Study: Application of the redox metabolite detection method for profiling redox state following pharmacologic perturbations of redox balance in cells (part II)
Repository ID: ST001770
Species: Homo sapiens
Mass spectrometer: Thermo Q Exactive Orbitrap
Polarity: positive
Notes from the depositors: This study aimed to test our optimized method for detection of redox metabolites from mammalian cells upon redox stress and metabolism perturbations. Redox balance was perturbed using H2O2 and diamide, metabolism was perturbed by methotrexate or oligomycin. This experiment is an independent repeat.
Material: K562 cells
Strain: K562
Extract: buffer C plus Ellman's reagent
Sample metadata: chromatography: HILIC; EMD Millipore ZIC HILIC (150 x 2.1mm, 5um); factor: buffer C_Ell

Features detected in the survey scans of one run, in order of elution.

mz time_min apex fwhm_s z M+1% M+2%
332.330 7.47 2.0e5 54 - - -
301.031 7.47 1.9e5 15 - - -
241.079 7.47 1.7e5 11 - - -
107.049 7.47 1.7e5 13 - - -
288.202 7.47 1.6e5 17 - - -
237.196 7.47 1.6e5 67 - - -
215.064 7.47 1.5e5 13 - - -
182.146 7.47 1.4e5 13 - - -
582.271 7.47 1.1e5 22 - - -
532.384 7.47 9.8e4 46 - - -
186.160 7.47 9.6e4 9 - - -
576.409 7.47 8.7e4 17 - - -
120.081 7.47 8.7e4 50 - - -
160.043 7.47 8.5e4 20 - - -
146.045 7.47 7.5e4 9 - - -
184.181 7.51 1.6e5 67 - - -
448.363 7.51 1.4e5 61 - - -
134.081 7.51 1.3e5 35 - - -
195.074 7.51 1.1e5 17 - - -
111.092 7.51 1.0e5 56 - - -
127.076 7.51 9.6e4 13 - - -
120.065 7.51 8.3e4 15 - - -
146.980 7.54 2.1e5 59 - - -
113.107 7.54 2.0e5 71 - - -
246.040 7.54 1.7e5 15 - - -
100.076 7.54 1.4e5 13 - - -
260.196 7.54 1.1e5 22 - - -
128.070 7.54 9.2e4 17 - - -
84.044 7.54 8.9e4 15 - - -
255.008 7.54 8.4e4 11 - - -
115.050 7.54 8.2e4 9 - - -
227.175 7.54 5.6e4 9 - - -
189.087 7.58 3.5e5 15 - - -
356.279 7.58 2.0e5 76 - - -
161.092 7.58 1.7e5 13 - - -
308.133 7.58 1.6e5 18 - - -
133.061 7.58 1.0e5 13 - - -
158.096 7.58 1.0e5 65 - - -
488.358 7.58 8.7e4 9 - - -
198.128 7.58 7.7e4 20 - - -
156.987 7.58 6.8e4 20 - - -
183.160 7.58 6.8e4 9 - - -
156.029 7.58 6.6e4 11 - - -
172.133 7.58 6.4e4 9 - - -
155.106 7.58 5.6e4 9 - - -
782.564 7.58 5.0e4 9 - - -
224.058 7.61 3.8e5 20 - - -
285.091 7.61 1.2e5 13 - - -
235.129 7.61 1.1e5 11 - - -
146.092 7.61 1.1e5 11 - - -
462.146 7.61 1.1e5 58 - - -
177.113 7.61 9.0e4 11 - - -
664.459 7.61 7.5e4 9 - - -
123.117 7.61 6.6e4 11 - - -
532.439 7.61 6.5e4 24 - - -
162.105 7.65 9.1e5 11 - - -
276.144 7.65 3.7e5 13 - - -
162.101 7.65 1.6e5 13 - - -
431.384 7.65 1.5e5 35 - - -
153.041 7.65 1.0e5 15 - - -
172.152 7.65 1.0e5 56 - - -
260.052 7.65 7.9e4 13 - - -
436.341 7.65 7.6e4 13 - - -
285.200 7.65 7.1e4 9 - - -
169.133 7.65 6.9e4 9 - - -
149.100 7.65 6.4e4 13 - - -
233.063 7.69 5.5e5 15 - - -
417.209 7.69 1.8e5 15 - - -
307.064 7.69 1.5e5 22 1 9 -
210.196 7.69 1.2e5 56 - - -
372.065 7.69 1.1e5 52 - - -
128.953 7.69 1.1e5 20 - - -
203.183 7.69 8.8e4 24 - - -
102.091 7.69 8.1e4 22 - - -
244.165 7.69 7.1e4 15 - - -
358.233 7.69 6.9e4 26 - - -
185.165 7.69 6.5e4 11 - - -
162.106 7.72 9.3e5 13 - - -
163.109 7.72 4.1e5 13 - - -
374.063 7.72 1.4e5 26 - - -
252.095 7.72 1.1e5 26 - - -
172.169 7.72 7.1e4 54 - - -
117.066 7.72 6.6e4 11 - - -
440.267 7.72 6.4e4 15 - - -
448.007 7.72 5.5e4 9 - - -
162.107 7.76 9.3e5 7 - - -
313.143 7.76 2.0e5 78 - - -
440.205 7.76 1.6e5 50 - - -
285.081 7.76 1.4e5 17 - - -
260.074 7.76 7.8e4 17 - - -
215.035 7.76 7.6e4 24 - - -
145.049 7.80 5.1e5 9 - - -
405.570 7.80 3.3e5 11 - - -
279.101 7.80 2.7e5 52 - - -
371.113 7.80 1.8e5 11 - - -
251.075 7.80 1.5e5 15 - - -
225.098 7.80 1.3e5 20 - - -
532.084 7.80 1.3e5 9 - - -
230.006 7.80 9.6e4 37 - - -
230.114 7.80 9.2e4 28 - - -
